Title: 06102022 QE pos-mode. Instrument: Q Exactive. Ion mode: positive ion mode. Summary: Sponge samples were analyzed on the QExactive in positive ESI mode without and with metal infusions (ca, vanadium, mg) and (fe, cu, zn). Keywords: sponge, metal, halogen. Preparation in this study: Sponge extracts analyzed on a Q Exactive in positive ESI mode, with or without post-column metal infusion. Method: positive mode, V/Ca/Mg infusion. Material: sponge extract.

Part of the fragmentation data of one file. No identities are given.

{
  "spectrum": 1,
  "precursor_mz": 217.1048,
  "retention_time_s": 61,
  "msms": [[80.9480, 31], [84.9598, 100], [90.9768, 7], [102.9703, 17], [120.9810, 7], [132.9660, 6], [160.9608, 4], [188.9559, 14], [198.9402, 3], [200.9219, 4], [206.9663, 12], [209.9270, 11], [211.9534, 9], [217.1047, 59]]
}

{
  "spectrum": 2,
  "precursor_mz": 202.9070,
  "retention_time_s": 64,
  "msms": [[82.0139, 19], [84.9599, 4], [100.0244, 82], [118.0351, 14], [128.9509, 5], [130.9668, 4], [148.9770, 5], [174.9120, 5], [176.9276, 3], [179.9813, 100], [192.9229, 16], [197.9921, 56], [202.9072, 15]]
}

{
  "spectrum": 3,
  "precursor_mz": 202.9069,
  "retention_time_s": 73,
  "msms": [[82.0140, 20], [84.9598, 28], [88.9525, 8], [100.0244, 95], [102.9703, 6], [118.0351, 16], [143.9971, 14], [162.0074, 23], [174.9120, 9], [176.9281, 6], [179.9812, 100], [192.9232, 25], [197.9921, 55], [202.9073, 26]]
}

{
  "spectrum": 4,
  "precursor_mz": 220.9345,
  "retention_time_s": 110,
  "msms": [[90.9767, 100], [100.0245, 8], [118.0350, 4], [174.9378, 3], [179.9814, 24], [192.9493, 4], [197.9922, 17]]
}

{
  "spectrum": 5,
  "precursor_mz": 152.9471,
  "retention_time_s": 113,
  "msms": [[84.0115, 12], [88.9903, 11], [102.0220, 48], [107.0010, 24], [112.0063, 16], [120.0326, 7], [130.0170, 100], [148.0274, 8]]
}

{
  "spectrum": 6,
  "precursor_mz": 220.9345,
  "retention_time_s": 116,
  "msms": [[82.0139, 3], [90.9767, 100], [100.0244, 10], [118.0352, 5], [174.9381, 4], [179.9813, 30], [197.9921, 20]]
}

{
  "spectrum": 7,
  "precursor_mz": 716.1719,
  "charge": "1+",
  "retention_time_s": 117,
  "msms": [[166.0500, 10], [178.0504, 5], [261.0518, 8], [308.0552, 5], [314.0652, 11], [316.0813, 19], [326.0658, 13], [341.0770, 8], [342.0598, 6], [352.0454, 13], [369.0711, 15], [546.1147, 7], [564.1246, 100], [716.1722, 33]]
}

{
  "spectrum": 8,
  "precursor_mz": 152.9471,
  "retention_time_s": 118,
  "msms": [[84.0115, 11], [88.9903, 11], [102.0220, 48], [107.0010, 23], [112.0064, 15], [120.0327, 7], [130.0170, 100], [148.0274, 8]]
}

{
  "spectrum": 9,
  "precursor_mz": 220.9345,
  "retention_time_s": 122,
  "msms": [[82.0140, 4], [90.9767, 100], [100.0244, 13], [118.0351, 7], [174.9379, 4], [179.9814, 39], [192.9487, 4], [197.9921, 30], [202.9977, 4]]
}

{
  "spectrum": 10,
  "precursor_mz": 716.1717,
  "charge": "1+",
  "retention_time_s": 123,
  "msms": [[166.0500, 9], [261.0503, 8], [308.0551, 6], [314.0660, 9], [316.0817, 22], [326.0659, 13], [341.0770, 7], [342.0612, 6], [352.0448, 11], [369.0719, 12], [546.1122, 6], [564.1249, 100], [688.1755, 7], [716.1723, 39]]
}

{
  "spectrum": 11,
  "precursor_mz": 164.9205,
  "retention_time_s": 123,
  "msms": [[82.9334, 11], [118.9546, 5], [119.0191, 14], [141.9707, 100], [142.0353, 27], [164.9207, 83]]
}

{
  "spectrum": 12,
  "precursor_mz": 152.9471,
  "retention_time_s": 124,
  "msms": [[84.0115, 13], [88.9903, 11], [102.0220, 49], [107.0010, 21], [112.0064, 17], [120.0327, 8], [130.0170, 100], [148.0274, 8]]
}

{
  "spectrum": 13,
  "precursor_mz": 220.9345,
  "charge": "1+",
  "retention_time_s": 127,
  "msms": [[82.0140, 5], [90.9767, 100], [100.0244, 17], [118.0350, 8], [174.9384, 4], [179.9813, 48], [197.9920, 37], [202.9974, 4], [216.0023, 4]]
}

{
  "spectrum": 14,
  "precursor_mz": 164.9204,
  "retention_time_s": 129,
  "msms": [[82.9334, 11], [118.9545, 7], [119.0190, 14], [141.9706, 93], [142.0351, 24], [164.9205, 100]]
}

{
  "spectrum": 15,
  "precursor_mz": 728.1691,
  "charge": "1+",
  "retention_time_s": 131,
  "msms": [[76.9343, 3], [199.8796, 3], [200.0328, 9], [212.0079, 11], [222.1263, 3], [340.0797, 34], [383.0862, 4], [393.0700, 12], [421.0646, 10], [438.6852, 3], [524.7226, 4], [588.1234, 34], [728.1695, 100]]
}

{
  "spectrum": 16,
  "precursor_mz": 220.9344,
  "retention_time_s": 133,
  "msms": [[82.0138, 6], [90.9767, 100], [100.0244, 20], [118.0350, 10], [174.9379, 4], [179.9813, 62], [192.9491, 3], [197.9920, 47], [202.9970, 6], [216.0033, 5]]
}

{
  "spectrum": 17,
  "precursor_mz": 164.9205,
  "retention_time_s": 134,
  "msms": [[82.9334, 9], [118.9547, 5], [119.0192, 12], [141.9707, 93], [142.0352, 25], [160.0454, 3], [164.9207, 100]]
}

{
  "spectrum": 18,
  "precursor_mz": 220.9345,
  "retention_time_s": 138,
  "msms": [[82.0139, 7], [90.9767, 100], [100.0244, 23], [118.0350, 10], [174.9377, 4], [179.9813, 69], [192.9486, 3], [197.9920, 55], [202.9973, 6], [216.0024, 7]]
}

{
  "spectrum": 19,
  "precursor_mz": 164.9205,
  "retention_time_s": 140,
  "msms": [[82.9333, 8], [101.0087, 3], [118.9546, 5], [119.0191, 11], [124.0247, 3], [141.9706, 84], [142.0351, 22], [164.9206, 100]]
}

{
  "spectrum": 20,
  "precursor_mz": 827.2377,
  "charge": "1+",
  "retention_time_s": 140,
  "msms": [[200.0320, 6], [212.0073, 11], [287.1004, 12], [318.3804, 8], [482.1526, 16], [508.1284, 5], [687.1883, 15], [827.2401, 100]]
}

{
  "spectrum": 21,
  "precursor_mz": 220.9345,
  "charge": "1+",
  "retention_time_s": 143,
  "msms": [[82.0139, 8], [90.9767, 100], [100.0244, 29], [118.0350, 13], [136.0457, 3], [174.9381, 5], [179.9813, 75], [197.9921, 58], [202.9975, 7], [216.0028, 5]]
}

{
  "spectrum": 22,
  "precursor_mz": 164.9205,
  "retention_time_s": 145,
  "msms": [[82.9333, 6], [118.9545, 4], [119.0192, 11], [141.9706, 74], [142.0351, 24], [160.0453, 2], [164.9206, 100]]
}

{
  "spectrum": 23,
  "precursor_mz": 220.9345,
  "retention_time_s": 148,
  "msms": [[82.0139, 9], [90.9767, 100], [100.0244, 24], [118.0350, 12], [174.9378, 4], [179.9813, 73], [192.9485, 3], [197.9920, 56], [202.9973, 6], [216.0023, 6]]
}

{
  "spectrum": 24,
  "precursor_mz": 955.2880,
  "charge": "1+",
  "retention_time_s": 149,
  "msms": [[168.0655, 4], [178.0501, 95], [206.0452, 5], [277.1182, 100], [295.0608, 4], [328.0825, 21], [329.0869, 5], [427.1476, 21], [468.1291, 100], [498.1497, 24], [567.1973, 11], [648.1790, 9], [788.2291, 11], [815.2324, 6]]
}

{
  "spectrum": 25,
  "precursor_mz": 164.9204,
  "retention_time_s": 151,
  "msms": [[82.9334, 6], [118.9547, 3], [119.0191, 12], [124.0247, 2], [141.9706, 65], [142.0351, 26], [164.9205, 100]]
}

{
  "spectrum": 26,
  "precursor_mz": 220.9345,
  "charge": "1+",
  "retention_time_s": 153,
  "msms": [[82.0138, 7], [90.9767, 100], [100.0244, 27], [118.0350, 15], [136.0458, 3], [174.9380, 5], [179.9813, 74], [192.9488, 3], [197.9920, 62], [202.9977, 6], [216.0025, 6]]
}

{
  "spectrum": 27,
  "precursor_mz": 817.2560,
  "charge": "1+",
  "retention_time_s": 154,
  "msms": [[178.0501, 11], [277.1182, 35], [328.0812, 4], [330.0971, 100], [498.1514, 12], [650.1971, 12]]
}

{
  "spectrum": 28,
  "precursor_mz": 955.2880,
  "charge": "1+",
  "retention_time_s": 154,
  "msms": [[178.0501, 72], [206.0448, 6], [275.1024, 5], [277.1183, 100], [277.1489, 6], [328.0819, 19], [427.1501, 14], [468.1288, 86], [498.1505, 19], [567.1967, 11], [648.1831, 11], [775.5199, 6], [788.2247, 11], [815.2446, 6]]
}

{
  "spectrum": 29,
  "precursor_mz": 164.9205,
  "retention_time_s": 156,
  "msms": [[82.9333, 8], [101.0082, 3], [118.9545, 4], [119.0191, 12], [124.0245, 2], [141.9706, 71], [142.0351, 25], [160.0453, 2], [164.9205, 100]]
}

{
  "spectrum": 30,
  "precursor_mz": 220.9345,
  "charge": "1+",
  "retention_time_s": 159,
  "msms": [[82.0139, 8], [90.9767, 100], [100.0244, 31], [118.0351, 13], [136.0454, 3], [174.9381, 5], [179.9813, 84], [192.9483, 3], [197.9921, 64], [202.9979, 8], [216.0022, 6]]
}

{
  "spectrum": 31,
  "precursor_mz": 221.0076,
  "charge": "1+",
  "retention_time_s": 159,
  "msms": [[82.0139, 9], [90.9767, 100], [100.0244, 29], [118.0351, 16], [136.0459, 4], [174.9386, 5], [179.9813, 87], [192.9483, 3], [197.9921, 63], [202.9976, 8], [216.0027, 6], [221.0078, 3]]
}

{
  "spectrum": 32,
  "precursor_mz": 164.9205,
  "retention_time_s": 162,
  "msms": [[82.9333, 8], [118.9547, 5], [119.0192, 10], [123.0807, 4], [124.0243, 2], [141.9706, 77], [142.0352, 21], [160.0454, 2], [164.9205, 100]]
}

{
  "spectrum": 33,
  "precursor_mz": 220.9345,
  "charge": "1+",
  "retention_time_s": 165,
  "msms": [[82.0139, 9], [90.9767, 100], [100.0244, 26], [118.0351, 18], [174.9381, 5], [179.9813, 85], [192.9490, 4], [197.9921, 56], [202.9976, 7], [216.0024, 6]]
}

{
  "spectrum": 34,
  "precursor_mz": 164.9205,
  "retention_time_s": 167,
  "msms": [[82.9334, 10], [118.9546, 5], [119.0191, 13], [141.9706, 88], [142.0351, 25], [164.9205, 100]]
}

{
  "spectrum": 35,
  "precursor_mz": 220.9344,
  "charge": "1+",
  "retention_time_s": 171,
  "msms": [[82.0139, 9], [87.0440, 3], [90.9767, 100], [100.0244, 26], [118.0351, 16], [174.9381, 5], [179.9813, 85], [192.9487, 4], [197.9921, 56], [202.9975, 7], [216.0025, 5]]
}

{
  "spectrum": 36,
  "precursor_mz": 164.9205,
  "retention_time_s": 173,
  "msms": [[82.9334, 10], [118.9547, 6], [119.0191, 10], [141.9706, 100], [142.0351, 19], [164.9206, 78]]
}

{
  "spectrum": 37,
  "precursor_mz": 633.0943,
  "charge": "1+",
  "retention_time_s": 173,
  "msms": [[127.0328, 11], [128.0405, 8], [141.0486, 13], [152.0472, 7], [156.0593, 6], [178.0502, 31], [180.0654, 12], [185.0381, 11], [202.0648, 100], [209.9733, 9], [223.0712, 9], [279.0878, 7], [360.0049, 13], [432.0369, 17]]
}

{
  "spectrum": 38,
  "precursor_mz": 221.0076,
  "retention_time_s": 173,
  "msms": [[82.0139, 9], [90.9767, 100], [100.0244, 28], [118.0351, 15], [174.9379, 5], [179.9813, 82], [192.9480, 3], [197.9921, 59], [202.9974, 7], [216.0025, 7]]
}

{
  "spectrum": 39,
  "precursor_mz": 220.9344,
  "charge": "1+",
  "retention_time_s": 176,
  "msms": [[82.0140, 7], [90.9767, 100], [100.0244, 26], [118.0350, 14], [136.0459, 3], [174.9374, 5], [179.9813, 75], [192.9482, 3], [197.9921, 57], [202.9972, 6], [216.0021, 6]]
}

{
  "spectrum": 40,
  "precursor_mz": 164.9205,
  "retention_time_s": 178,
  "msms": [[82.9334, 9], [118.9546, 6], [119.0191, 7], [141.9706, 100], [142.0351, 13], [164.9206, 52]]
}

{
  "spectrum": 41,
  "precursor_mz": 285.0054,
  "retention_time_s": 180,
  "msms": [[80.9480, 6], [117.0575, 14], [143.0732, 14], [158.0840, 3], [164.9206, 44], [197.9734, 3], [225.9685, 95], [226.8905, 4], [238.8830, 4], [239.0005, 6], [267.9790, 100]]
}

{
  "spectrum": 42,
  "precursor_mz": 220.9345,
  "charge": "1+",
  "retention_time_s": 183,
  "msms": [[82.0140, 7], [90.9767, 100], [100.0244, 22], [118.0351, 13], [174.9386, 5], [179.9813, 69], [192.9485, 3], [197.9921, 50], [202.9978, 6], [216.0025, 6]]
}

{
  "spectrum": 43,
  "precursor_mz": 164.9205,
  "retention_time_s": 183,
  "msms": [[82.9334, 10], [118.9546, 6], [119.0192, 5], [141.9706, 100], [142.0352, 10], [164.9206, 37]]
}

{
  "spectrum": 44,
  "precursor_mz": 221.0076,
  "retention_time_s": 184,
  "msms": [[82.0139, 7], [87.0440, 3], [90.9766, 100], [100.0243, 24], [118.0349, 13], [136.0461, 3], [174.9379, 5], [179.9813, 73], [192.9490, 3], [197.9920, 53], [202.9976, 7], [216.0022, 8]]
}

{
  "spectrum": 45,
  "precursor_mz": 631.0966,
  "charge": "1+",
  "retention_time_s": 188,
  "msms": [[127.0327, 12], [128.0407, 6], [141.0485, 13], [152.0468, 7], [156.0588, 6], [178.0501, 26], [180.0653, 10], [185.0383, 11], [202.0648, 100], [207.9759, 8], [223.0714, 10], [358.0070, 12], [430.0401, 18], [631.0928, 7]]
}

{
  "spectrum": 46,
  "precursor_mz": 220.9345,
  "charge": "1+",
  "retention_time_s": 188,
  "msms": [[82.0139, 6], [90.9767, 100], [100.0243, 24], [118.0351, 14], [174.9384, 4], [179.9813, 66], [192.9489, 3], [197.9921, 49], [202.9975, 6], [216.0021, 6]]
}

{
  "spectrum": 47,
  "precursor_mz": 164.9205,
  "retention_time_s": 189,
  "msms": [[82.9334, 10], [118.9546, 6], [119.0191, 3], [141.9706, 100], [142.0351, 7], [164.9206, 24]]
}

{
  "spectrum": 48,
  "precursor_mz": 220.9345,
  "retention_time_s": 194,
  "msms": [[82.0139, 7], [90.9767, 100], [100.0244, 23], [118.0350, 15], [136.0461, 3], [174.9376, 5], [179.9813, 65], [192.9485, 4], [197.9920, 45], [202.9976, 5], [216.0024, 7]]
}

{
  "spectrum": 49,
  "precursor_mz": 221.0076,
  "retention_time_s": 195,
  "msms": [[82.0139, 6], [90.9767, 100], [100.0244, 23], [118.0351, 13], [174.9381, 5], [179.9814, 66], [192.9488, 3], [197.9921, 47], [202.9977, 6], [216.0024, 6]]
}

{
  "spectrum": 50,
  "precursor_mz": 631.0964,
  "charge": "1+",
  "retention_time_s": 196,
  "msms": [[127.0328, 12], [128.0407, 8], [141.0483, 14], [152.0466, 8], [156.0589, 8], [178.0500, 24], [180.0650, 10], [185.0383, 11], [202.0648, 100], [207.9760, 8], [223.0718, 7], [358.0073, 11], [430.0387, 14], [631.0942, 7]]
}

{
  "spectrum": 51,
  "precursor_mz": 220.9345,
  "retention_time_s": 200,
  "msms": [[82.0139, 7], [90.9767, 100], [100.0244, 23], [118.0350, 12], [174.9375, 4], [179.9813, 63], [192.9485, 4], [197.9921, 46], [202.9977, 6], [216.0021, 6]]
}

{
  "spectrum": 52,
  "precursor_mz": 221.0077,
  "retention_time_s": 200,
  "msms": [[82.0139, 6], [90.9767, 100], [100.0244, 21], [118.0351, 13], [136.0457, 3], [174.9377, 5], [179.9814, 60], [192.9488, 4], [197.9921, 47], [202.9969, 6], [216.0026, 5]]
}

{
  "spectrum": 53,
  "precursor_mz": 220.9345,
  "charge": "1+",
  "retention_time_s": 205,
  "msms": [[82.0138, 5], [90.9767, 100], [100.0244, 20], [118.0351, 12], [174.9371, 4], [179.9813, 56], [192.9490, 3], [197.9921, 46], [202.9973, 5], [216.0025, 5]]
}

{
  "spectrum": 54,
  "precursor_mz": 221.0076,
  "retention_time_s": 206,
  "msms": [[82.0139, 6], [90.9767, 100], [100.0244, 18], [118.0351, 12], [136.0455, 3], [174.9386, 6], [179.9813, 59], [192.9488, 3], [197.9920, 45], [202.9971, 6], [216.0021, 6]]
}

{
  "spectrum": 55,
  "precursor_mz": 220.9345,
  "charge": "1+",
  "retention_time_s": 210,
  "msms": [[82.0141, 5], [90.9767, 100], [100.0244, 19], [118.0350, 12], [136.0461, 3], [174.9382, 5], [179.9813, 54], [192.9490, 4], [197.9921, 46], [202.9976, 6], [216.0022, 5]]
}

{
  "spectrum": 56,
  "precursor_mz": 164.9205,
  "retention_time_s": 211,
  "msms": [[82.9334, 11], [118.9546, 6], [141.9706, 100], [142.0351, 5], [164.9206, 14]]
}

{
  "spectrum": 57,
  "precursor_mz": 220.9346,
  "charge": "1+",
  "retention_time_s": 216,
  "msms": [[82.0138, 6], [90.9767, 100], [100.0244, 18], [118.0351, 10], [174.9377, 5], [179.9814, 51], [192.9486, 3], [197.9921, 39], [202.9974, 4], [216.0019, 6]]
}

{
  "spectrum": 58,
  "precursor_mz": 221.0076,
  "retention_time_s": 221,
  "msms": [[82.0139, 5], [90.9767, 100], [100.0244, 16], [118.0350, 13], [174.9380, 5], [179.9813, 54], [192.9482, 4], [197.9920, 40], [202.9974, 4], [216.0026, 6]]
}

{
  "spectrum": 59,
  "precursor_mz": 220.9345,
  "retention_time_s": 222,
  "msms": [[82.0140, 6], [90.9767, 100], [100.0244, 19], [118.0351, 11], [174.9380, 6], [179.9814, 55], [192.9488, 6], [197.9921, 43], [202.9973, 5], [216.0026, 5]]
}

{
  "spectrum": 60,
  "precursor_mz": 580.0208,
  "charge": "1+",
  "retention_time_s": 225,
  "msms": [[131.0733, 3], [158.0839, 26], [209.9739, 15], [211.9897, 4], [239.0002, 100], [286.9871, 3], [480.9427, 5], [497.9691, 8], [515.9797, 8]]
}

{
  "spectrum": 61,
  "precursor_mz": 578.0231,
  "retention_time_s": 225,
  "msms": [[158.0839, 24], [207.9759, 15], [209.9916, 3], [237.0023, 100], [286.9866, 3], [478.9447, 5], [495.9708, 8], [513.9822, 9]]
}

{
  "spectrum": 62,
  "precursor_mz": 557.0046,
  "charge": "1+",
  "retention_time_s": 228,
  "msms": [[126.0665, 18], [158.0837, 4], [207.9760, 4], [209.9738, 100], [239.0003, 11], [263.0330, 4], [270.9922, 5], [281.0450, 5], [284.9716, 6], [289.0025, 10], [302.9824, 7], [307.0127, 8], [488.0077, 5], [516.0104, 20]]
}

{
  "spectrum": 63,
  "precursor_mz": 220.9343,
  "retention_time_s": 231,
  "msms": [[82.0139, 5], [90.9767, 100], [100.0244, 18], [118.0350, 11], [174.9377, 5], [179.9813, 52], [192.9483, 4], [197.9920, 41], [202.9976, 4], [216.0021, 5]]
}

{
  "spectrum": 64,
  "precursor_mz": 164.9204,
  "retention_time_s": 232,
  "msms": [[82.9334, 10], [118.9546, 6], [141.9706, 100], [142.0351, 5], [164.9206, 12]]
}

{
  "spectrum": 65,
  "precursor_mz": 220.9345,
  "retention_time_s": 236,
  "msms": [[82.0140, 5], [90.9767, 100], [100.0244, 16], [118.0350, 12], [136.0461, 3], [174.9379, 4], [179.9812, 46], [192.9487, 4], [197.9920, 39], [202.9971, 4], [216.0024, 5]]
}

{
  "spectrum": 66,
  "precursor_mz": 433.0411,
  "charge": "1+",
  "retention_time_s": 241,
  "msms": [[80.9481, 4], [85.0398, 11], [207.9758, 6], [208.9794, 4], [237.0027, 6], [238.0055, 5], [249.0747, 5], [250.0840, 7], [251.0901, 7], [266.0807, 12], [267.0859, 70], [268.0924, 100], [348.0058, 18], [349.0088, 81]]
}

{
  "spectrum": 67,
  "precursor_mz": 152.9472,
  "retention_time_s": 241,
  "msms": [[82.9334, 4], [84.0114, 12], [88.9903, 11], [102.0220, 47], [107.0010, 22], [112.0064, 16], [118.9546, 3], [120.0327, 8], [130.0170, 100], [148.0273, 8]]
}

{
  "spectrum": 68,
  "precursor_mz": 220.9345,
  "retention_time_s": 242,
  "msms": [[82.0139, 5], [90.9767, 100], [100.0244, 17], [118.0352, 12], [136.0459, 4], [174.9381, 5], [179.9814, 45], [192.9488, 4], [197.9921, 37], [202.9981, 4], [216.0022, 5]]
}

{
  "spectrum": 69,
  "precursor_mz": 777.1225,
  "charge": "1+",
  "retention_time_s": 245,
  "msms": [[194.0453, 20], [222.0399, 23], [261.0507, 15], [299.0551, 10], [316.0814, 9], [327.0500, 9], [371.0875, 100], [373.1005, 7], [424.0115, 37], [442.0222, 92], [470.0178, 32], [582.0702, 8], [610.0673, 7], [637.0733, 13]]
}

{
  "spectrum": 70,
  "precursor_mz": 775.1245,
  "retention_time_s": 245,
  "msms": [[194.0453, 17], [222.0398, 23], [237.0021, 6], [261.0506, 18], [299.0550, 8], [316.0821, 7], [327.0496, 8], [371.0875, 100], [422.0132, 35], [440.0240, 88], [468.0191, 29], [580.0724, 6], [608.0657, 6], [635.0779, 14]]
}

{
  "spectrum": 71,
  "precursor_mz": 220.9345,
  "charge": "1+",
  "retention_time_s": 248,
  "msms": [[82.0140, 4], [90.9767, 100], [100.0244, 16], [118.0351, 12], [174.9377, 6], [179.9814, 49], [192.9491, 3], [197.9921, 40], [202.9977, 4], [216.0024, 5]]
}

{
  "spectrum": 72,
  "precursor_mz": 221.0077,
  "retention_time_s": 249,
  "msms": [[82.0139, 4], [90.9767, 100], [100.0244, 16], [118.0351, 11], [174.9378, 4], [179.9814, 47], [192.9489, 4], [197.9921, 37], [202.9973, 4], [216.0023, 6]]
}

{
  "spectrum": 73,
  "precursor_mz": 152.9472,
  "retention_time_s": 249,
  "msms": [[82.9333, 3], [84.0114, 12], [88.9903, 12], [102.0220, 51], [107.0010, 23], [112.0064, 16], [120.0327, 8], [130.0170, 100], [148.0274, 8]]
}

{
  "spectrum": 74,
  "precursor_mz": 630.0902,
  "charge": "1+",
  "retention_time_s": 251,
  "msms": [[178.0501, 100], [224.0548, 4], [301.0712, 3], [318.0969, 10], [444.0381, 9], [490.0433, 73], [630.0918, 13]]
}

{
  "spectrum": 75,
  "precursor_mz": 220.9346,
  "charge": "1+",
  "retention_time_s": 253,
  "msms": [[82.0139, 4], [90.9767, 100], [100.0244, 16], [118.0351, 12], [174.9380, 5], [179.9814, 44], [192.9485, 4], [197.9921, 38], [202.9978, 4], [216.0023, 6]]
}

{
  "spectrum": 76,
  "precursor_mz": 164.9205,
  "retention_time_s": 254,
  "msms": [[82.9334, 10], [118.9546, 6], [141.9706, 100], [142.0350, 5], [164.9206, 10]]
}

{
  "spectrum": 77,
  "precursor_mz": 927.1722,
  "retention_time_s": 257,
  "msms": [[139.0394, 6], [178.0501, 100], [223.0717, 8], [237.0031, 10], [295.0594, 5], [301.0702, 5], [328.0819, 30], [329.0911, 6], [442.0396, 41], [468.1290, 89], [470.0349, 10], [592.0735, 9], [637.0911, 15], [787.1242, 19]]
}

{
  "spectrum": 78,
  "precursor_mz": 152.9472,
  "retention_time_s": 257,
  "msms": [[82.9334, 3], [84.0115, 11], [88.9903, 12], [102.0221, 51], [107.0010, 21], [112.0064, 15], [120.0327, 7], [130.0171, 100], [148.0275, 8]]
}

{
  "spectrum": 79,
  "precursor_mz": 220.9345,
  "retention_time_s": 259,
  "msms": [[82.0140, 5], [90.9767, 100], [100.0245, 14], [118.0352, 11], [174.9385, 7], [179.9814, 43], [192.9491, 4], [197.9922, 39], [202.9977, 4], [216.0022, 6]]
}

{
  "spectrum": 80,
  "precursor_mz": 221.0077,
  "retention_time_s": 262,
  "msms": [[82.0139, 5], [90.9767, 100], [100.0244, 17], [118.0351, 13], [174.9381, 6], [179.9814, 47], [192.9493, 4], [197.9922, 40], [202.9977, 5], [216.0023, 5]]
}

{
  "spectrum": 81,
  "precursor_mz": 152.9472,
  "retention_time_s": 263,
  "msms": [[82.9333, 4], [84.0115, 11], [88.9903, 11], [102.0220, 48], [107.0010, 22], [112.0064, 15], [120.0327, 7], [130.0170, 100], [148.0275, 8]]
}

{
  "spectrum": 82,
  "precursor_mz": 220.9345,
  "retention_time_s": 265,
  "msms": [[82.0139, 4], [90.9767, 100], [100.0244, 15], [118.0351, 11], [136.0461, 3], [174.9377, 4], [179.9814, 41], [192.9490, 4], [197.9921, 37], [202.9973, 5], [216.0022, 6]]
}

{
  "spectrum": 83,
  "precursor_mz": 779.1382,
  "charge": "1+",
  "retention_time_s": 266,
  "msms": [[178.0501, 100], [179.0536, 3], [239.0002, 4], [318.0973, 9], [373.1030, 14], [444.0378, 19], [472.0328, 5], [639.0914, 8]]
}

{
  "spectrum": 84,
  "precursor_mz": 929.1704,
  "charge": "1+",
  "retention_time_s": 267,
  "msms": [[178.0501, 46], [223.0712, 4], [255.0654, 3], [265.0486, 5], [283.0602, 13], [301.0709, 24], [318.3250, 3], [328.0822, 13], [444.0391, 5], [468.1285, 100], [469.1316, 8], [470.1336, 4], [789.1277, 11], [929.1739, 5]]
}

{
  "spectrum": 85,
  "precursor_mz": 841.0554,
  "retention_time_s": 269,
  "msms": [[178.0501, 100], [274.9635, 12], [375.0188, 18], [382.0135, 41], [391.0129, 18], [392.0193, 12], [393.0290, 26], [409.0218, 13], [410.0309, 43], [411.0413, 21], [442.0392, 17], [657.0168, 12], [685.0172, 19], [823.0405, 12]]
}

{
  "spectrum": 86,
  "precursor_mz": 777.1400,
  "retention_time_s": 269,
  "msms": [[178.0499, 100], [237.0021, 4], [318.0971, 10], [373.1028, 15], [442.0394, 18], [470.0342, 5], [637.0926, 8]]
}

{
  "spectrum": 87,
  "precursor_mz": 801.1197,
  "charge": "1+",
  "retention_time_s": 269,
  "msms": [[178.0501, 5], [200.0329, 2], [211.0012, 2], [212.0083, 17], [230.0424, 2], [340.0790, 7], [456.0348, 6], [466.0194, 8], [512.0441, 2], [660.0809, 2], [661.0733, 48], [801.1207, 100]]
}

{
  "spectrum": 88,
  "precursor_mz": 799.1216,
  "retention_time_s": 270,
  "msms": [[178.0499, 10], [200.0323, 2], [212.0082, 18], [318.3111, 2], [340.0789, 10], [454.0388, 5], [456.0330, 1], [464.0206, 10], [492.0183, 2], [659.0742, 47], [660.0778, 2], [661.0750, 4], [799.1219, 100]]
}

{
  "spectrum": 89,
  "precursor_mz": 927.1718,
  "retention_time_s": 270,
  "msms": [[178.0500, 100], [206.0455, 5], [223.0711, 5], [237.0021, 11], [263.0658, 6], [328.0814, 21], [329.0897, 6], [442.0395, 57], [468.1287, 70], [470.0348, 8], [592.0716, 7], [637.0925, 8], [787.1239, 14], [927.1718, 7]]
}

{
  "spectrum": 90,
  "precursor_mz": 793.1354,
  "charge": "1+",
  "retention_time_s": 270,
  "msms": [[166.0500, 10], [178.0500, 100], [318.0970, 11], [373.1031, 19], [442.0395, 13], [470.0332, 4], [487.0610, 9], [582.0865, 5], [610.0814, 6], [627.1105, 4]]
}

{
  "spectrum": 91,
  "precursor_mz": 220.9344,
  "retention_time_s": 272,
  "msms": [[82.0139, 5], [90.9767, 100], [100.0244, 16], [118.0350, 11], [174.9379, 5], [179.9813, 48], [192.9483, 5], [197.9921, 38], [202.9978, 4], [216.0023, 7]]
}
